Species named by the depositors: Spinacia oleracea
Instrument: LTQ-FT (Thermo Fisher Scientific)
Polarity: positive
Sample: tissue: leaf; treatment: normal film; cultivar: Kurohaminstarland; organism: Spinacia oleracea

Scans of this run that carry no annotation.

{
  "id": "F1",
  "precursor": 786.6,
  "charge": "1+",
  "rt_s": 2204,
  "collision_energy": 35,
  "productMz": [502.2, 524.6, 520.4, 603.6, 506.5, 769.7, 601.5, 680.3, 462.8, 588.6, 768.8, 531.1, 624.3, 607.9, 566.1, 443.2, 437.5, 492.0],
  "intensity": [100, 83, 41, 29, 27, 22, 22, 21, 19, 18, 18, 16, 14, 13, 12, 9, 6, 6]
}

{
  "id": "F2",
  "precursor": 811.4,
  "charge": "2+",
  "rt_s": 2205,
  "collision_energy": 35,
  "productMz": [736.5, 680.0, 666.1, 1164.4, 737.4, 1165.4, 723.0, 680.9, 787.8, 788.5, 1221.4, 1065.4, 1222.5, 722.4, 793.1, 727.6, 1066.4, 1166.5],
  "intensity": [100, 64, 23, 18, 15, 15, 14, 14, 10, 10, 10, 9, 9, 8, 8, 6, 5, 5]
}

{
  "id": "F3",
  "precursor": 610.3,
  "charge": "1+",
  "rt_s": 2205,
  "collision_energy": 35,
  "productMz": [397.2, 448.2, 577.2, 449.2, 398.2, 195.1, 436.1, 365.2, 368.2, 236.1, 578.2, 366.3, 174.1, 592.3, 224.1, 434.2, 336.3, 437.2],
  "intensity": [100, 99, 25, 24, 23, 18, 15, 14, 12, 10, 7, 5, 4, 4, 3, 3, 3, 3]
}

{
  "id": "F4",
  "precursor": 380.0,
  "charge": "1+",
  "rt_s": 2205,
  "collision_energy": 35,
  "productMz": [312.0, 311.2, 310.1],
  "intensity": [100, 45, 11]
}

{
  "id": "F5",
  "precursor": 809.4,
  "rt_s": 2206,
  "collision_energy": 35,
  "productMz": [780.3, 781.3, 791.4, 735.4, 749.2, 697.2, 680.4, 678.7, 790.6, 721.4, 679.5, 681.4, 698.1, 663.5, 792.3, 492.3, 764.5, 664.4],
  "intensity": [100, 38, 31, 27, 16, 14, 12, 11, 11, 10, 10, 8, 8, 8, 7, 6, 6, 6]
}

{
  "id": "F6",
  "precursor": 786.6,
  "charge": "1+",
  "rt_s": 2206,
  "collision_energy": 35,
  "productMz": [524.2, 502.5, 506.5, 769.2, 673.4, 590.4, 520.3, 513.6, 672.6, 766.7, 459.1, 601.5, 656.0, 571.0, 670.0, 355.1, 768.0, 687.4],
  "intensity": [100, 66, 41, 30, 26, 25, 19, 12, 11, 11, 10, 9, 9, 9, 9, 7, 5, 4]
}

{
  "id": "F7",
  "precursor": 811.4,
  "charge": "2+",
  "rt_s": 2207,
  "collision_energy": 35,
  "productMz": [736.6, 680.0, 666.0, 1164.5, 737.5, 1165.5, 722.3, 787.7, 723.1, 1222.4, 681.0, 788.5, 1221.5, 793.1, 1065.4, 727.7, 1066.4, 794.0],
  "intensity": [100, 78, 27, 26, 16, 15, 12, 12, 11, 11, 11, 11, 11, 10, 10, 6, 6, 5]
}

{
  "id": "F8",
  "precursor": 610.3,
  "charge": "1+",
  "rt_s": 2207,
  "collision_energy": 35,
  "productMz": [397.2, 448.2, 398.2, 449.2, 577.2, 195.1, 365.2, 436.2, 368.2, 578.2, 236.2, 366.2, 434.3, 437.2, 591.2, 174.1, 369.2, 224.3],
  "intensity": [100, 100, 26, 23, 23, 18, 14, 12, 11, 9, 9, 5, 3, 3, 3, 3, 3, 3]
}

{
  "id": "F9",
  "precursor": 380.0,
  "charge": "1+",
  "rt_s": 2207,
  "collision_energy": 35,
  "productMz": [312.0, 311.2, 310.2],
  "intensity": [100, 50, 15]
}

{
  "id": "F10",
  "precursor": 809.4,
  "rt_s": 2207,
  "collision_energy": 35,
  "productMz": [780.3, 781.3, 791.4, 678.7, 735.5, 680.3, 664.5, 681.5, 790.4, 697.4, 583.5, 396.2, 792.5, 491.9, 721.4, 379.3, 698.3, 552.0],
  "intensity": [100, 63, 57, 47, 31, 24, 19, 19, 16, 15, 11, 11, 11, 10, 9, 8, 7, 6]
}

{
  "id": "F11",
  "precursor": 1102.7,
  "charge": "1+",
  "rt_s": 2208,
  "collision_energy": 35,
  "productMz": [666.3, 665.3, 1084.5, 648.3, 1044.4, 647.2, 486.2, 485.3, 1083.8, 608.2, 892.3, 504.1, 607.2, 893.4, 505.3, 1043.6, 487.1, 339.2],
  "intensity": [100, 85, 38, 30, 27, 22, 22, 19, 12, 10, 9, 7, 6, 6, 5, 5, 4, 4]
}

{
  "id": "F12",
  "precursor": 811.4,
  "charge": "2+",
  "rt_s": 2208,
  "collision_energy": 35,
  "productMz": [736.6, 680.5, 679.7, 666.1, 737.4, 1164.5, 722.6, 788.1, 1165.4, 1221.5, 1065.3, 1222.5, 793.2, 1066.4, 1166.5, 994.3, 794.1, 727.6],
  "intensity": [100, 49, 30, 27, 20, 19, 18, 15, 14, 10, 10, 9, 8, 6, 6, 5, 5, 5]
}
